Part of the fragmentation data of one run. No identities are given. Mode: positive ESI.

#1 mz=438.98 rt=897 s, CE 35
strong (>30%): 420.87
medium (5-30%): 333.03 393.97 394.96 402.98
weak (<5%): 376.99

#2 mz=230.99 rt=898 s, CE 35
strong (>30%): 100.99 212.13 213.00
medium (5-30%): 156.92 184.96 194.13 198.91
weak (<5%): 130.93 138.83

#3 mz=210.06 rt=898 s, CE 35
strong (>30%): 192.84
medium (5-30%): 174.88

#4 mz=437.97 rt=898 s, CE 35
strong (>30%): 308.03 393.94
medium (5-30%): 178.99 418.97 419.95
weak (<5%): 309.16

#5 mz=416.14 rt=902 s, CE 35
strong (>30%): 284.06
weak (<5%): 151.90

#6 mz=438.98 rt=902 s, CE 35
strong (>30%): 420.88
medium (5-30%): 333.03 376.97 393.98 395.04 402.93

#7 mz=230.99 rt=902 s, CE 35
strong (>30%): 100.95 211.99 213.04
medium (5-30%): 101.92 143.11 166.99 168.61 171.17 186.90 187.93 199.15 221.07
weak (<5%): 69.91 142.13 189.80

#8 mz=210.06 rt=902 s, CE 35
strong (>30%): 192.83
medium (5-30%): 174.88

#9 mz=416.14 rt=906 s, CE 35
strong (>30%): 284.08

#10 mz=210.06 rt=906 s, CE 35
strong (>30%): 192.83
medium (5-30%): 174.81

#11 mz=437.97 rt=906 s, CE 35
strong (>30%): 393.93
medium (5-30%): 308.05 419.96
weak (<5%): 418.98

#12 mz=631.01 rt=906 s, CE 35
strong (>30%): 439.01
medium (5-30%): 421.05

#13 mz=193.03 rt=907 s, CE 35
strong (>30%): 174.80
medium (5-30%): 146.90

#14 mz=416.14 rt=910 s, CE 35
strong (>30%): 284.04

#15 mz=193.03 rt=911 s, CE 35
strong (>30%): 174.82
medium (5-30%): 146.90

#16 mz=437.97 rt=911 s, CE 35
strong (>30%): 393.92
medium (5-30%): 308.05

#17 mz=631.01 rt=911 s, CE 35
strong (>30%): 438.89
medium (5-30%): 420.97

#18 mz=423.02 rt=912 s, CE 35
strong (>30%): 404.95
medium (5-30%): 231.01 316.88 361.09

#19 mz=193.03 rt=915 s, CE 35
strong (>30%): 174.83
medium (5-30%): 146.95

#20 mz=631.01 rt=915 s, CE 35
strong (>30%): 439.00
medium (5-30%): 421.02

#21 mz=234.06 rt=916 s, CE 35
strong (>30%): 187.89 215.97
medium (5-30%): 101.91 109.91 137.22 151.95 153.98 169.92 171.00 190.13 191.06 192.94 201.92 205.32 206.10 211.54 217.14
weak (<5%): 145.83

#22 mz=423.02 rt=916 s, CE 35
strong (>30%): 405.02
medium (5-30%): 230.96 316.94 360.82 377.08
weak (<5%): 318.55 342.83

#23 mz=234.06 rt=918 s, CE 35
strong (>30%): 188.16 216.07
medium (5-30%): 100.07 119.97 121.00 128.02 156.99 163.02 177.28 190.09 191.84 202.11 205.98 207.02
weak (<5%): 122.06 149.96 198.05 216.91 218.37

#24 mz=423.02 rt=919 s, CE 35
strong (>30%): 405.06
medium (5-30%): 230.98 316.89 361.09

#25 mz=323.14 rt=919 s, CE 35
strong (>30%): 161.90
medium (5-30%): 115.98 268.13 305.09

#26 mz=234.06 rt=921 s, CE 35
strong (>30%): 169.92 187.95 206.07 215.38 216.04
medium (5-30%): 100.17 117.09 127.96 131.91 134.20 138.13 147.00 159.14 160.93 165.99 170.93 174.06 191.00 192.01 192.98 198.15 201.79 203.95 217.30 219.08
weak (<5%): 151.01 155.69 159.87

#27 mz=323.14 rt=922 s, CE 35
strong (>30%): 161.93
medium (5-30%): 268.24
weak (<5%): 115.93 305.00

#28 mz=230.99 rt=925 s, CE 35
strong (>30%): 100.93 212.03 213.02
medium (5-30%): 184.88
weak (<5%): 158.90 161.01

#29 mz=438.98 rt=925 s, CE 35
strong (>30%): 420.91
medium (5-30%): 332.93 393.97 394.99 403.02
weak (<5%): 376.90

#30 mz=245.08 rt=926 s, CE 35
strong (>30%): 112.83
medium (5-30%): 226.96

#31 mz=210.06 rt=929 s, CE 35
strong (>30%): 192.79
medium (5-30%): 174.94

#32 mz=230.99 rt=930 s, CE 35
strong (>30%): 212.00 213.17
medium (5-30%): 69.94 100.81 101.95 130.07 142.84 166.93 168.09 185.07

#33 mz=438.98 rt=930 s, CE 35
strong (>30%): 420.89
medium (5-30%): 333.07 393.96 395.06 402.94
weak (<5%): 376.97

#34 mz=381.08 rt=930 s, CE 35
strong (>30%): 200.94 219.00 362.94
medium (5-30%): 179.05 184.94 201.99 243.27 251.19 308.33 335.23 336.98 345.10 363.82
weak (<5%): 279.12 284.54

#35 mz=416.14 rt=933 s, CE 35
strong (>30%): 284.05

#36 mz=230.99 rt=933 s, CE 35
strong (>30%): 100.91 212.09 213.16
medium (5-30%): 101.89 142.87 167.00 172.89 186.78
weak (<5%): 163.11 189.29 200.96 202.81

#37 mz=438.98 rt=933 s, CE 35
strong (>30%): 420.85
medium (5-30%): 333.04 393.99 395.02 402.94
weak (<5%): 376.99

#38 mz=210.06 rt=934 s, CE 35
strong (>30%): 192.85
medium (5-30%): 174.96

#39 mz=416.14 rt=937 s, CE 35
strong (>30%): 284.05

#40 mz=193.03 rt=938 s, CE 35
strong (>30%): 174.80
medium (5-30%): 146.93

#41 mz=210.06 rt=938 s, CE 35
strong (>30%): 192.83
medium (5-30%): 174.87

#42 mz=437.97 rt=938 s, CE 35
strong (>30%): 393.94
weak (<5%): 418.96

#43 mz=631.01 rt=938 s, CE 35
strong (>30%): 439.05
medium (5-30%): 420.92

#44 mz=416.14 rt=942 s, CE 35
strong (>30%): 284.05

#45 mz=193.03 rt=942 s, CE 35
strong (>30%): 174.84
medium (5-30%): 146.90

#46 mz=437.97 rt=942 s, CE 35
strong (>30%): 393.94

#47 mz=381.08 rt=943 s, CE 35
strong (>30%): 218.97 362.94
medium (5-30%): 179.09 200.91 250.93 275.00 277.01 318.93 335.15 337.01 344.87
weak (<5%): 290.74

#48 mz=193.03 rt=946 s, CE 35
strong (>30%): 174.84
medium (5-30%): 146.81

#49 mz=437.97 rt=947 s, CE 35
strong (>30%): 394.02

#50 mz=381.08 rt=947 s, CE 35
strong (>30%): 362.97
medium (5-30%): 200.82 218.92 274.99 319.09 336.17 337.01 345.04

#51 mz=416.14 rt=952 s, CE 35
strong (>30%): 284.11 285.05

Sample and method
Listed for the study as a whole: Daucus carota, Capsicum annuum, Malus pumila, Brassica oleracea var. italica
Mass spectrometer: LTQ-FT (Thermo Fisher Scientific)
Sample: tissue: fruit; organism: Cucurbita maxima; isolate: KDRI2022_SE62_KP014
Study: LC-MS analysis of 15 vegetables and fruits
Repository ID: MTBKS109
